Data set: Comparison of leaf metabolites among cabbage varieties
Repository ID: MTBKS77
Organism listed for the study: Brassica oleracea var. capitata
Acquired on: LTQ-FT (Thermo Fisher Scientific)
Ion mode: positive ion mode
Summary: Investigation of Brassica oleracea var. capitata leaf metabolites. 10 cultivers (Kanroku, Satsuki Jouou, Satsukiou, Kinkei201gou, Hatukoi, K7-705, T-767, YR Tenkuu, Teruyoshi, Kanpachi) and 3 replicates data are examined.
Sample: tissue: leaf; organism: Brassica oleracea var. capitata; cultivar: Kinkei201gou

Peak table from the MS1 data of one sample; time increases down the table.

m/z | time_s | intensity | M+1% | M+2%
235.185 | 2744 | 1.1e4 | - | -
235.187 | 2744 | 7.7e3 | - | -
381.035 | 2746 | 4.0e4 | - | -
382.029 | 2746 | 2.9e4 | - | -
376.021 | 2746 | 2.0e4 | - | -
1119.768 | 2746 | 1.2e4 | - | -
688.492 | 2746 | 8.4e3 | - | -
338.342 | 2746 | 7.7e3 | - | -
811.402 | 2748 | 1.7e4 | - | -
641.271 | 2748 | 1.5e4 | - | -
629.193 | 2748 | 1.3e4 | - | -
712.489 | 2748 | 1.1e4 | - | -
599.503 | 2749 | 1.1e4 | - | -
378.018 | 2751 | 1.5e4 | - | -
836.538 | 2751 | 1.2e4 | - | -
685.507 | 2751 | 7.9e3 | - | -
733.465 | 2751 | 7.7e3 | - | -
308.000 | 2753 | 3.2e4 | - | -
327.271 | 2753 | 1.8e4 | - | -
1139.568 | 2753 | 1.1e4 | - | -
696.468 | 2753 | 9.8e3 | - | -
1123.717 | 2755 | 2.7e4 | - | -
309.997 | 2755 | 2.6e4 | - | -
345.282 | 2755 | 1.6e4 | - | -
1102.619 | 2755 | 1.2e4 | - | -
545.944 | 2755 | 1.2e4 | - | -
718.547 | 2755 | 1.0e4 | - | -
852.563 | 2755 | 9.8e3 | - | -
551.853 | 2757 | 1.8e4 | - | -
311.995 | 2757 | 9.7e3 | - | -
378.048 | 2757 | 8.9e3 | - | -
640.286 | 2759 | 1.3e4 | - | -
1101.769 | 2759 | 1.1e4 | - | -
224.186 | 2759 | 8.9e3 | - | -
1146.755 | 2761 | 1.7e4 | - | -
756.574 | 2761 | 1.2e4 | - | -
708.484 | 2761 | 1.1e4 | - | -
669.450 | 2761 | 9.6e3 | - | -
729.526 | 2761 | 9.0e3 | - | -
609.269 | 2763 | 2.3e4 | - | -
1293.760 | 2763 | 1.1e4 | - | -
833.471 | 2763 | 1.0e4 | - | -
1120.657 | 2763 | 9.0e3 | - | -
540.594 | 2763 | 8.1e3 | - | -
888.533 | 2765 | 1.4e4 | - | -
540.603 | 2765 | 1.3e4 | - | -
389.111 | 2765 | 1.2e4 | - | -
612.207 | 2765 | 9.9e3 | - | -
757.558 | 2766 | 5.0e4 | - | -
381.035 | 2766 | 4.4e4 | - | -
376.021 | 2766 | 1.8e4 | - | -
729.447 | 2766 | 1.1e4 | - | -
853.495 | 2768 | 1.4e4 | - | -
728.511 | 2768 | 8.2e3 | - | -
309.997 | 2770 | 2.2e4 | - | -
378.018 | 2770 | 1.4e4 | - | -
630.191 | 2770 | 9.9e3 | - | -
609.238 | 2770 | 9.4e3 | - | -
724.465 | 2770 | 8.6e3 | - | -
541.281 | 2772 | 3.3e4 | - | -
851.549 | 2772 | 1.3e4 | - | -
397.383 | 2772 | 1.2e4 | - | -
818.413 | 2774 | 1.9e4 | - | -
711.486 | 2774 | 1.9e4 | - | -
579.366 | 2774 | 1.1e4 | - | -
726.331 | 2774 | 9.4e3 | - | -
718.466 | 2774 | 9.2e3 | - | -
757.544 | 2774 | 9.1e3 | - | -
617.514 | 2774 | 8.6e3 | - | -
382.029 | 2776 | 3.1e4 | - | -
380.039 | 2776 | 2.4e4 | - | -
1101.614 | 2777 | 1.8e4 | - | -
310.001 | 2777 | 8.4e3 | - | -
1133.743 | 2779 | 3.3e4 | - | -
827.564 | 2779 | 1.5e4 | - | -
742.539 | 2779 | 1.4e4 | - | -
309.997 | 2781 | 2.5e4 | - | -
610.296 | 2781 | 1.3e4 | - | -
338.341 | 2781 | 9.6e3 | - | -
1164.651 | 2781 | 9.5e3 | - | -
725.475 | 2781 | 7.5e3 | - | -
758.561 | 2783 | 1.7e4 | - | -
811.903 | 2783 | 1.2e4 | - | -
733.465 | 2783 | 9.7e3 | - | -
726.480 | 2783 | 8.3e3 | - | -
709.454 | 2789 | 1.5e4 | - | -
376.022 | 2791 | 2.1e4 | - | -
700.491 | 2791 | 1.0e4 | - | -
1123.716 | 2792 | 2.9e4 | 87 | -
703.456 | 2794 | 7.4e3 | - | -
379.029 | 2796 | 1.5e4 | - | -
1142.662 | 2796 | 1.3e4 | - | -
756.539 | 2796 | 1.2e4 | - | -
308.001 | 2798 | 3.3e4 | - | -
1022.769 | 2798 | 1.0e4 | - | -
658.408 | 2802 | 2.3e4 | - | -
551.853 | 2802 | 2.0e4 | - | -
724.456 | 2802 | 1.5e4 | - | -
756.516 | 2802 | 1.3e4 | - | -
1319.765 | 2802 | 1.1e4 | - | -
